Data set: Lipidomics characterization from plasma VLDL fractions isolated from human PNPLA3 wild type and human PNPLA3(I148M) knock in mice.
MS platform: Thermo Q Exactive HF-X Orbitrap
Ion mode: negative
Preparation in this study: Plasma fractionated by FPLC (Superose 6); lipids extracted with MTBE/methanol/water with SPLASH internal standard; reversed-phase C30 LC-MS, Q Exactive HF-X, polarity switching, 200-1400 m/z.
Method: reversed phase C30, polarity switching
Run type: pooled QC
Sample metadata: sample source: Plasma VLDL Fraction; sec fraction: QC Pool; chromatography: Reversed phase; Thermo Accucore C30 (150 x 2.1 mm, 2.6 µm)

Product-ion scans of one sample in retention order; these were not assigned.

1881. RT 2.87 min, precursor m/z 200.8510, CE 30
99.9247 ... 999; 112.9388 ... 76

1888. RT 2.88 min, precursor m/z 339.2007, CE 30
339.2004 ... 999; 222.7593 ... 144; 222.7454 ... 65; 70.0723 ... 44; 132.0574 ... 41; 51.9947 ... 38

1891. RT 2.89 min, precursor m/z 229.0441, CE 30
196.9156 ... 999; 112.9845 ... 931; 68.9945 ... 220; 182.9881 ... 97; 102.9281 ... 71; 199.8506 ... 50

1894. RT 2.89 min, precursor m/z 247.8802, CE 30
212.9107 ... 999; 118.9231 ... 572; 134.8936 ... 186

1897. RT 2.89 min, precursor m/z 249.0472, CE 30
248.9735 ... 999; 249.0044 ... 7; 248.9435 ... 6; 248.9013 ... 6

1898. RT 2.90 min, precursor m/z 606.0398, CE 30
223.8271 ... 999; 294.9948 ... 606; 282.0836 ... 405; 407.1314 ... 371; 301.1010 ... 338; 78.0090 ... 310; 58.0881 ... 302; 139.9676 ... 301; 52.9112 ... 298; 118.9726 ... 285; 81.0301 ... 267

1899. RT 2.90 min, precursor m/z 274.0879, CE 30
179.8400 ... 999; 99.9248 ... 568; 100.9324 ... 410; 224.8538 ... 364; 193.0249 ... 327; 92.9829 ... 325; 56.9066 ... 318; 272.1465 ... 300; 225.2145 ... 298

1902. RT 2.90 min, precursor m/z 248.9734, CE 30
248.9734 ... 999; 248.9424 ... 7; 249.0033 ... 6; 248.9973 ... 6

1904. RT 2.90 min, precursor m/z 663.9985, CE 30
112.9846 ... 999; 68.9946 ... 362; 570.0103 ... 185; 198.0376 ... 87; 413.0487 ... 84; 83.9243 ... 78

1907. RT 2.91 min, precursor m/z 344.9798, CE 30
280.9833 ... 999; 225.1412 ... 254; 156.8063 ... 219; 300.1863 ... 212; 228.2720 ... 207; 54.9721 ... 199; 118.0772 ... 196; 104.8857 ... 194; 207.8113 ... 169

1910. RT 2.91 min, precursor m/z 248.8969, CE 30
248.9735 ... 999; 248.9428 ... 7; 248.9493 ... 5; 249.0037 ... 5; 248.9973 ... 5

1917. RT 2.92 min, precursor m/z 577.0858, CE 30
220.8854 ... 999; 577.0853 ... 502; 533.0966 ... 286; 220.9000 ... 275; 225.1498 ... 226; 220.8720 ... 201; 416.1682 ... 185; 524.0611 ... 178; 385.0556 ... 161; 112.0892 ... 158; 82.9956 ... 155; 264.0522 ... 148; 302.8025 ... 147; 182.7982 ... 138; 191.7701 ... 130

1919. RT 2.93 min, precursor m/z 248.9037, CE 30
248.9736 ... 999; 248.9437 ... 7; 249.0045 ... 7; 248.9496 ... 7

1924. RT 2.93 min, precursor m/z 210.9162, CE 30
116.9287 ... 999; 210.9163 ... 711; 112.9846 ... 41

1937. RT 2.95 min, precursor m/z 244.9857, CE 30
118.9232 ... 999; 180.9889 ... 665; 99.9248 ... 101; 220.8239 ... 93; 200.8586 ... 90

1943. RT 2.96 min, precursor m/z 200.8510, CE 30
99.9247 ... 999; 112.9388 ... 74

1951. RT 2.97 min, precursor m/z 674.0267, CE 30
112.9846 ... 999; 68.9945 ... 308; 612.1487 ... 147; 335.8372 ... 131; 151.9910 ... 128; 406.9719 ... 128; 490.6641 ... 121; 234.8454 ... 120; 78.9952 ... 118; 66.0864 ... 116; 518.1212 ... 109

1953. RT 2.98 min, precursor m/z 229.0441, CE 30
196.9156 ... 999; 112.9845 ... 882; 68.9945 ... 214; 182.9881 ... 92; 102.9281 ... 84; 199.8506 ... 60

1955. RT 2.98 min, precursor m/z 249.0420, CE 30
248.9734 ... 999; 248.9424 ... 8; 248.9972 ... 6; 249.0490 ... 5

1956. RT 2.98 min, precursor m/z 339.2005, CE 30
339.2001 ... 999; 222.7574 ... 185; 222.7438 ... 46; 163.1165 ... 46; 102.1180 ... 46; 73.9244 ... 43; 109.0283 ... 43; 59.0024 ... 43; 104.9566 ... 41; 62.0204 ... 40

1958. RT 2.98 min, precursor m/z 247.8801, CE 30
212.9106 ... 999; 118.9231 ... 567; 134.8937 ... 222; 220.7897 ... 89

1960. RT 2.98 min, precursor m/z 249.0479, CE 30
248.9736 ... 999; 249.0045 ... 8; 248.9438 ... 6

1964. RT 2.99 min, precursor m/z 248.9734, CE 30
248.9735 ... 999; 248.9425 ... 7; 249.0035 ... 6; 248.9971 ... 5; 248.8989 ... 5; 248.9494 ... 5

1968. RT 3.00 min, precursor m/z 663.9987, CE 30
112.9846 ... 999; 68.9945 ... 326; 570.0123 ... 147; 504.8644 ... 77; 52.0216 ... 70; 106.9604 ... 70; 219.8490 ... 69; 165.8079 ... 67

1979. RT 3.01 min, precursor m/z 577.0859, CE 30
220.8878 ... 999; 577.0843 ... 677; 220.8739 ... 269; 533.0963 ... 269; 220.9016 ... 213; 69.0045 ... 171; 312.0897 ... 167; 258.8486 ... 158; 305.2687 ... 146; 171.1522 ... 140; 512.5816 ... 138; 190.9972 ... 134; 82.0152 ... 128; 63.8875 ... 127; 90.1235 ... 125; 91.0864 ... 125; 69.0014 ... 124; 113.0037 ... 121

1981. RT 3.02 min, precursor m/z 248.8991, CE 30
248.9735 ... 999; 249.0039 ... 7; 248.9495 ... 6; 248.9427 ... 5

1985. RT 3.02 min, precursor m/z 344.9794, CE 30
280.9832 ... 999; 300.2502 ... 196; 149.1884 ... 177; 122.0005 ... 177; 104.9445 ... 175

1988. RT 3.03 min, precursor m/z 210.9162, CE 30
116.9287 ... 999; 210.9162 ... 677

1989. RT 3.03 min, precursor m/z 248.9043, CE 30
248.9734 ... 999; 248.9425 ... 6; 249.0037 ... 6; 248.9494 ... 6

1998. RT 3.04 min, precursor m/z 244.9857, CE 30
118.9232 ... 999; 180.9889 ... 708; 99.9247 ... 108; 200.8587 ... 88; 221.8922 ... 68

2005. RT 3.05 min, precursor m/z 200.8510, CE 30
99.9247 ... 999; 112.9390 ... 57

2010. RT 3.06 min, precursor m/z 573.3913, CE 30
288.2927 ... 999; 220.9006 ... 581; 220.9144 ... 147; 112.9847 ... 109; 220.8878 ... 107; 225.1437 ... 92; 356.4175 ... 90; 225.7475 ... 90; 239.7581 ... 87; 333.9037 ... 85; 243.0107 ... 79; 255.3199 ... 78; 59.9755 ... 74; 56.0203 ... 74

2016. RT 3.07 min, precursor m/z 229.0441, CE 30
196.9155 ... 999; 112.9845 ... 808; 68.9945 ... 192; 102.9281 ... 82; 182.9881 ... 77; 199.8506 ... 55

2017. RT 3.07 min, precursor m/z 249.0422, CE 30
248.9735 ... 999; 249.0044 ... 7; 248.9434 ... 6

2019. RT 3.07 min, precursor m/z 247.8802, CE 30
212.9107 ... 999; 118.9232 ... 560; 134.8937 ... 184

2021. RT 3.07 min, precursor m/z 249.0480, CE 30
248.9735 ... 999; 248.9431 ... 7; 248.9494 ... 6; 248.9013 ... 6; 249.0040 ... 5; 248.9972 ... 5

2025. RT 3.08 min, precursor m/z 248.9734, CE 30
248.9735 ... 999; 249.0042 ... 8

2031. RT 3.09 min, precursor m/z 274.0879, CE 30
179.8400 ... 999; 223.8074 ... 607; 115.9197 ... 560; 112.9844 ... 540; 99.9247 ... 539; 223.8213 ... 535; 121.9060 ... 332; 189.9132 ... 313; 214.9237 ... 305; 56.9632 ... 299

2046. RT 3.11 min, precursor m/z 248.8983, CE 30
248.9736 ... 999; 248.9433 ... 8; 248.9972 ... 6; 249.0044 ... 6; 248.9492 ... 5; 248.9011 ... 5

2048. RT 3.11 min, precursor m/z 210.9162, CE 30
116.9287 ... 999; 210.9162 ... 659; 112.9845 ... 41

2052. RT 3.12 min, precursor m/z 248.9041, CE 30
248.9735 ... 999; 248.9428 ... 7; 248.9972 ... 5; 248.9493 ... 5

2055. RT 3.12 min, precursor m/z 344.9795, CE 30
280.9839 ... 999; 331.8000 ... 222; 228.2233 ... 212; 72.0665 ... 199; 85.0457 ... 184

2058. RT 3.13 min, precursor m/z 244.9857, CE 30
118.9231 ... 999; 180.9888 ... 700; 99.9246 ... 122; 200.8586 ... 87; 221.8937 ... 51

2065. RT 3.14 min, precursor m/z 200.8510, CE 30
99.9247 ... 999; 112.9389 ... 62

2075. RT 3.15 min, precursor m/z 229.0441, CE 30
196.9156 ... 999; 112.9846 ... 765; 68.9946 ... 168; 102.9281 ... 74; 182.9881 ... 63; 199.8506 ... 52

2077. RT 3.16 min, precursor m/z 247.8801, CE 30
212.9107 ... 999; 118.9231 ... 527; 134.8937 ... 180

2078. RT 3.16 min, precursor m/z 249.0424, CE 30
248.9735 ... 999; 249.0043 ... 8

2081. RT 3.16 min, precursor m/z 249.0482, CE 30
248.9735 ... 999; 248.9427 ... 7; 248.9495 ... 6; 249.0459 ... 5; 249.0037 ... 5

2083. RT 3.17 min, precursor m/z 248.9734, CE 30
248.9735 ... 999; 249.0045 ... 7; 248.9436 ... 6; 248.9013 ... 6

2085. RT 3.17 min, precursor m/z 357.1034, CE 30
112.9845 ... 999; 68.9946 ... 208; 121.0285 ... 74; 100.9250 ... 63; 99.9246 ... 60; 207.9241 ... 57

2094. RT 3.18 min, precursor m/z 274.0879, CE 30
223.8182 ... 999; 223.8037 ... 927; 99.9247 ... 894; 179.8400 ... 810; 261.3077 ... 534; 116.9281 ... 506; 112.9843 ... 496; 199.8504 ... 496; 68.9882 ... 398

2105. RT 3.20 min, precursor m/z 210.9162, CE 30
116.9287 ... 999; 210.9162 ... 669; 112.9846 ... 44

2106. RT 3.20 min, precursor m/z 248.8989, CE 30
248.9735 ... 999; 248.9426 ... 8; 248.9972 ... 6; 248.9493 ... 5; 248.9020 ... 5

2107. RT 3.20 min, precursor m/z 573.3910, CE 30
288.2930 ... 999; 220.8971 ... 479; 224.0687 ... 127; 513.3710 ... 109; 359.0986 ... 91; 63.9577 ... 85; 475.4569 ... 80; 63.9602 ... 77; 150.1411 ... 76; 313.0365 ... 69; 60.9768 ... 69

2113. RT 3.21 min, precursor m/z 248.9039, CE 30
248.9735 ... 999; 248.9427 ... 7; 248.9972 ... 6; 248.9494 ... 5; 249.0035 ... 5

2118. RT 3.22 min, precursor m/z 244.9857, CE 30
118.9232 ... 999; 180.9889 ... 704; 99.9247 ... 111; 200.8588 ... 89; 221.8900 ... 65

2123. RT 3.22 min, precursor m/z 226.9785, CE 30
112.9845 ... 999; 194.9211 ... 302; 68.9945 ... 242; 115.9196 ... 57

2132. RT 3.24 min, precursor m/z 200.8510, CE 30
99.9247 ... 999; 112.9388 ... 51

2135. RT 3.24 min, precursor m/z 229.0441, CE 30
196.9156 ... 999; 112.9846 ... 755; 68.9946 ... 176; 102.9282 ... 82; 182.9881 ... 61; 199.8506 ... 54

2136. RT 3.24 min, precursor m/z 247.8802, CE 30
212.9106 ... 999; 118.9231 ... 544; 134.8937 ... 198

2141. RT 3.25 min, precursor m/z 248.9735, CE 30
248.9735 ... 999; 249.0044 ... 8; 248.9017 ... 5

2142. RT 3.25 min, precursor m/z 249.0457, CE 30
248.9735 ... 999; 249.0043 ... 8; 248.9012 ... 5; 248.9434 ... 5

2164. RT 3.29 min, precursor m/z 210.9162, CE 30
116.9287 ... 999; 210.9162 ... 710; 112.9845 ... 42
